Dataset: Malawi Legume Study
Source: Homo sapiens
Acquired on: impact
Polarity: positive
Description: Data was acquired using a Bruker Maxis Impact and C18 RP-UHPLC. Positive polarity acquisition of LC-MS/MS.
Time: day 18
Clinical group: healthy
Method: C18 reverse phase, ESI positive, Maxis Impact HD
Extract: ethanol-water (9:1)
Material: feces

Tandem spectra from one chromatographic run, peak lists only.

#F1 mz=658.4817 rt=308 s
# dominant
117.090
# major
175.131	233.175
# minor
291.220	553.534	301.157	325.047	349.962	407.301	147.122	361.689
# trace
177.139	176.138	529.941	447.002	529.721	541.549	109.098	172.986	307.000	349.256	360.059	599.431	509.022	187.150	244.156	334.659	197.116

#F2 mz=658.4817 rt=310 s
# dominant
117.091
# major
175.135
# minor
233.171	300.820	609.495	380.126	101.100	387.226
# trace
431.250	174.989	471.227	115.074	438.991	200.977	254.102	409.307	655.989	233.039	406.955	501.199	524.992	229.011	387.042	118.091	289.067	317.198	383.179	582.780

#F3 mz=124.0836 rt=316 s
# dominant
84.958
# major
84.042	91.053	107.056

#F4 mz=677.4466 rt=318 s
# dominant
677.438
# minor
536.542	629.134	449.740
# trace
217.094	429.034	568.327	585.936	159.012	448.834	159.095	271.015	247.994	299.254	544.029	337.114	387.858	406.165	485.658	509.770	576.179	184.074	674.535	305.023	456.886	488.334	87.100	342.981

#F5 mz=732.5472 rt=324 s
# dominant
732.544
# minor
650.699	715.528	175.136	117.092	208.125	725.023	428.978	339.203	523.392	404.232	587.351	607.094	132.071	719.592	118.092	205.097	299.988	576.679	514.927	168.067	184.075	471.265	584.817	701.440	167.042	338.106	341.198

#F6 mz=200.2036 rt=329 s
# dominant
200.202
# minor
177.929	124.122
# trace
176.075	192.031	175.148	191.073	161.013	145.079	155.977	162.007	176.998	114.954	177.976

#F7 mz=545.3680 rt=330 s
# dominant
545.373
# minor
162.119	285.241
# trace
249.068	523.004	206.047	250.094	466.211	242.957	380.962	101.023	142.076	389.052	419.095	505.128	196.013	395.926	524.383	543.403	235.072	278.985	374.904	437.123	542.285	543.337	143.948	165.092	371.164

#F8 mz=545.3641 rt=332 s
# dominant
545.364
# minor
162.112	229.038	507.222	464.442	296.221	543.315	353.141
# trace
210.085	396.349	285.248	328.949	157.124	237.081	358.884	383.199	461.157	146.116	331.202	463.078	265.140	306.152	486.676	458.195	121.099	367.157	543.387	438.911

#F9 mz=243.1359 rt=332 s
# dominant
243.136
# trace
203.970	202.978	114.971	186.900	85.101

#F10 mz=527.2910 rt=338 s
# dominant
142.939
# minor
341.302	155.012	527.284	184.074	85.107
# trace
432.219	471.022	165.103	494.207	157.107	186.133	421.260	369.116	424.182	342.322	524.314	358.210	464.006	520.624	178.954	245.115	485.035	81.071	467.369	250.027	471.302	371.031

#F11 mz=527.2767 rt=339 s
# dominant
142.938
# major
341.308
# minor
527.272	160.953
# trace
525.372	106.051	149.136	511.086	155.105	389.982	426.209	173.014	342.292	349.281	266.991	321.143	512.390	270.160	409.168	525.073	155.009	278.948	342.326	354.297	508.315	260.852	431.228	499.968

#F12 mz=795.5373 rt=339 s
# dominant
795.541
# minor
347.169	349.215	687.734
# trace
231.098	664.765	313.012	317.868	407.308	490.727	752.066	543.337	573.177	324.995	660.737	706.774	793.299	148.955	263.056	299.142	345.053	373.118	678.666	189.055	381.163	539.510	309.984	364.912

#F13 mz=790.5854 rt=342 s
# dominant
790.587
# minor
99.080	233.172	410.912	298.156	80.948	117.090	209.949	409.090	710.627	752.128	175.137	293.210	495.403	115.077	337.096	773.580	222.879	297.113	402.972	587.304	121.105	578.932	622.076	684.457	771.343	184.074	139.141

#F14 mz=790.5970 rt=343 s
# dominant
790.596	175.144
# major
117.091	560.823	115.073	609.165
# minor
714.825	146.979	349.271	774.560	162.059	291.229	429.197	630.806	212.095	237.973	261.029	621.028	788.670	337.214	542.307	369.052	588.207	750.971	752.054	776.571	375.186	443.189

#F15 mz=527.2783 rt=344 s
# dominant
142.939
# major
341.304
# minor
160.951	527.279	524.357	354.317	455.957
# trace
421.266	417.275	342.306	465.705	337.093	339.288	127.074	481.309	525.365	473.203	492.534	349.940	524.324	355.298	424.382	318.100	330.211	368.020	461.153	511.362	309.223

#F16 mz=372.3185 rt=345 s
# dominant
372.314
# major
85.029
# minor
79.056
# trace
172.069	247.106	149.061	209.194	233.127	265.188	341.127	370.205	184.073	317.081	327.195	227.017	345.666	161.120	267.046	332.984	86.032	244.924	287.909	311.934	312.137	333.019

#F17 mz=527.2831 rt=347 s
# dominant
142.939
# minor
341.308	527.281	524.375	160.951	387.263	345.297	486.525
# trace
317.666	171.033	274.095	394.984	405.036	413.933	231.083	354.250	367.249	432.470	475.990	508.315	283.245	302.946	327.937	335.292	372.974	450.210	473.287	525.262

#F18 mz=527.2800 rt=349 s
# dominant
142.940
# minor
341.310	527.277	160.950	421.273	524.370
# trace
155.012	144.941	422.290	464.293	487.050	342.321	155.105	427.144	339.292	451.263	525.202	269.114	498.029	525.269	225.011	296.007	210.959	261.107	329.800	428.682	163.116	340.296

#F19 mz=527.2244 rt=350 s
# dominant
142.938
# minor
341.308	184.073	160.957
# trace
524.355	337.077	342.309	331.000	324.891	180.954	272.954	337.279	337.110	106.049	421.273	409.198	477.502	509.425	354.272	462.976	177.169	113.057	507.199	521.199	160.938	440.055	519.462	278.867

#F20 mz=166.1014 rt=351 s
# dominant
166.100
# major
124.086	84.959
# minor
162.010	102.970
# trace
143.995	105.031	124.061	161.992	125.070

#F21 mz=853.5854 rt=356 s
# dominant
853.589
# trace
184.075	849.636	177.052	317.067	376.913	734.982	158.018	482.859	565.627	631.356	309.027	522.099	719.669	851.627	631.265	769.114	355.947	745.016	385.282	614.957	714.830	779.243	729.852	754.131	794.601	164.922	529.068

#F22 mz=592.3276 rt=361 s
# dominant
301.156
# major
303.172	299.141
# minor
302.158	180.104	343.171	466.234	300.141	304.173	124.075
# trace
121.086	344.179	120.088	137.821	259.143	271.135	589.305	502.044	464.222	181.102	467.238	256.162	415.186	243.966	304.151	345.182	468.252	485.004

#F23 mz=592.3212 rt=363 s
# dominant
301.155
# major
180.103	303.169	302.161	343.166
# minor
299.141	467.236	304.178	466.230
# trace
273.163	468.259	274.160	406.221	239.119	590.141	405.106	304.089	443.953	589.969	124.070	132.023	589.423	301.050	299.020	337.115	508.167	303.123	180.077

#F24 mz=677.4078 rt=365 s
# dominant
677.414
# minor
184.074	631.404	125.132	547.156	615.870
# trace
475.230	538.591	298.289	523.266	242.282	365.137	639.055	641.252	675.460	313.277	507.303	538.518	674.358	127.042	224.844	371.145	393.216	398.910	628.004	630.296	480.537	483.320

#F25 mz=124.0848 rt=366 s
# dominant
124.087
# trace
97.026	84.043	107.061	83.043

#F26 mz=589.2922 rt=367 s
# dominant
301.156
# major
299.142	180.103	343.167	303.172
# minor
464.219	589.301	304.182	587.290	466.234
# trace
273.166	285.126	467.233	302.120	330.410	465.219	198.124	178.085	179.095	181.108	182.082	183.099	188.929	289.938	445.193	514.151	196.083	229.131

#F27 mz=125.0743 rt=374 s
# dominant
125.073
# minor
83.059	84.055	107.060	102.971

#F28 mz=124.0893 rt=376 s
# dominant
124.088
# trace
83.060	107.062

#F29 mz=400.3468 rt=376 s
# dominant
400.347
# major
85.029
# trace
116.068	283.263	398.293	109.104	340.171	359.155	175.118	331.190	208.075	276.270	378.001	390.099	221.094	398.332	157.020	166.091	286.863	288.932	398.233	239.233	243.074	195.979	381.164	333.914	381.324	210.903

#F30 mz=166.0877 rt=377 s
# dominant
124.087
# minor
125.091	84.962	125.073
# trace
122.045	143.999	81.043	108.064

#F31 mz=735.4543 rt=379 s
# dominant
735.458
# minor
689.446	184.077	87.042	345.230	631.409
# trace
80.952	423.199	89.058	265.167	584.892	339.235	249.075	461.900	347.209	577.937	504.936	632.943	184.018	316.114	365.163	530.505	584.245	521.315	270.967	277.061	371.248	414.836

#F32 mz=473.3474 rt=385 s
# dominant
473.346
# minor
420.931	252.078	415.134	430.349	433.235
# trace
363.176	433.032	285.195	175.134	393.316	456.252	316.981	414.102	364.111	471.334	161.128	301.212	321.207	117.070	141.067	412.062	251.054	172.095	315.064	323.268	447.199

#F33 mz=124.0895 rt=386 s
# dominant
124.088
# trace
84.043	84.961	107.058

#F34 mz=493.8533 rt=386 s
# dominant
184.076
# minor
104.108
# trace
478.336	124.998	186.134	313.285	121.087	98.984	484.825	233.174	145.087	175.141	339.200	478.304	86.093	99.080	355.230	492.298	354.298	117.095	137.133	216.052	228.018	271.101	280.117	394.075	465.721	475.173

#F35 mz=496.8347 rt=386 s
# dominant
184.075
# major
104.108
# minor
313.277	496.833
# trace
105.111	258.110	185.081	125.001	478.328	84.081	296.891	186.081	353.316	473.271	215.149	326.273	329.117	355.316	186.126	198.070	266.100	314.276	159.120	90.980	311.259	446.113	231.175	329.018

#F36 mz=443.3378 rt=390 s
# dominant
443.338
# trace
165.091	228.126	441.326	172.950	219.217	270.252	304.204	247.087	223.098	351.174	97.101	326.285	356.203	355.197	415.819	134.944	375.202	324.156	387.368	396.245	192.108	245.945	317.138	371.152	373.221

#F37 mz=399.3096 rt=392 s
# dominant
399.312
# major
85.027
# trace
340.952	133.975	343.210	381.312	273.023	340.244	319.155	179.105	341.282	159.116	368.938	86.031	191.998	345.206	130.079	109.065	351.120	181.135	361.214	395.886	211.144	213.188	341.170	240.188	175.147	281.021

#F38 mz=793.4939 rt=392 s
# dominant
793.495
# trace
747.491	790.548	85.026	184.075	87.044	791.592	203.140	488.763	791.542	168.099	703.379	789.516	389.985	600.018	689.452	251.254	366.143	750.524	440.858	80.947	270.998	390.120	790.250	198.975	590.929	618.895	472.302

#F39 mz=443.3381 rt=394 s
# dominant
443.335
# trace
136.078	84.041	208.064	267.922	237.114	191.103	177.031	176.036	80.947	150.048	199.035	116.075	339.065	207.220	295.959	326.299	98.982	159.113	205.115	340.227	427.353	209.109	148.086	417.257

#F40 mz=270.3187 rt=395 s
# dominant
270.321
# trace
85.097	140.079	217.196	235.205	247.834	142.951	259.041	135.948	149.090	140.957	242.943

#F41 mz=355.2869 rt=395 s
# dominant
355.286
# minor
111.118
# trace
331.318	184.076	353.339	311.163	123.116	247.178	311.272	90.972	119.053	220.929	252.858	353.217	235.930	268.300	313.294	76.997	242.144	202.011	292.037	326.916	332.304	133.065	175.154	288.924	300.739	353.132

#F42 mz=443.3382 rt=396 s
# dominant
443.339
# minor
155.012
# trace
229.049	82.944	229.924	358.223	85.029	173.023	441.276	133.088	227.127	323.046	122.058	278.136	441.376	441.226	267.051	441.325	264.916	80.951	277.936	424.368	172.966	328.000	398.133	432.042	441.408

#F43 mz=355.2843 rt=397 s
# dominant
355.287
# trace
288.934	107.053	227.168	249.021	101.113	305.788	332.311	353.308	84.081	290.255	82.929	321.320	326.043	331.317	350.997	125.025	230.143	353.277	119.017	148.086

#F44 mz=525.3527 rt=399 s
# dominant
525.352
# major
341.308
# minor
522.361	184.074	523.366	339.301	104.105	508.305	421.287	117.091	184.049	342.306	185.078	327.206
# trace
263.975	169.082	503.406	522.322	215.146	507.248	80.947	272.950	133.089	157.089	275.979	302.208	471.312	509.403

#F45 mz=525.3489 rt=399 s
# dominant
525.354
# minor
341.315	522.359	509.411	184.076	215.152
# trace
262.929	523.365	327.211	88.037	213.005	342.310	388.935	90.976	492.010	291.171	291.223	408.268	247.247	445.518	138.969	186.128	261.053	264.938	448.248	335.106	173.022	217.194

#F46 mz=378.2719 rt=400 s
# dominant
378.267
# major
195.126
# minor
291.910	97.099	366.759	113.098	178.018	376.334	287.923	359.191	122.095	376.198
# trace
197.776	113.131	295.886	333.855

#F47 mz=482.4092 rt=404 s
# dominant
283.179
# major
482.405	133.087	104.108
# minor
177.119	284.176	89.057	283.146	184.077	341.304	337.108	338.119	465.378
# trace
480.352	339.294	105.117	299.262	466.388	417.285	125.030	185.075	413.881	165.095	187.229	370.224	375.078	480.260	239.159

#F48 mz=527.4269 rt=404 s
# dominant
327.206
# major
89.061	341.310	184.075
# minor
421.270	525.375	509.405	247.047
# trace
186.079	393.226	91.066	328.207	508.326	511.292	524.256	205.196	421.137	213.113	263.951	106.053	133.086	506.117	164.930	364.214	525.864	269.214	510.429	483.292

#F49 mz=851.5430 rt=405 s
# dominant
851.548
# minor
377.269	378.271	145.088
# trace
76.051	569.284	356.343	848.580	847.598	123.047	381.969	586.312	328.959	454.468	332.175	87.043	643.111	200.955	497.837	195.066	437.215	455.059	562.002	661.649	343.174	705.449	706.247	847.568

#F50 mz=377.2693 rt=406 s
# dominant
377.271
# minor
195.124
# trace
133.085	292.140	134.089	148.010	260.138	339.124	116.862	151.103	265.231	90.065	286.214	97.100	135.121	177.115	275.000	375.160	250.105	375.193	190.046	311.236	375.291	199.124

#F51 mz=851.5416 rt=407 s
# dominant
851.541
# minor
847.591	378.271	805.536	655.064
# trace
747.493	303.011	210.969	237.045	776.733	88.047	563.405	581.209	759.552	439.333	497.883	569.150	810.972	139.116	195.092	331.162	498.925	691.470	827.452	262.218	403.978	461.888	515.037
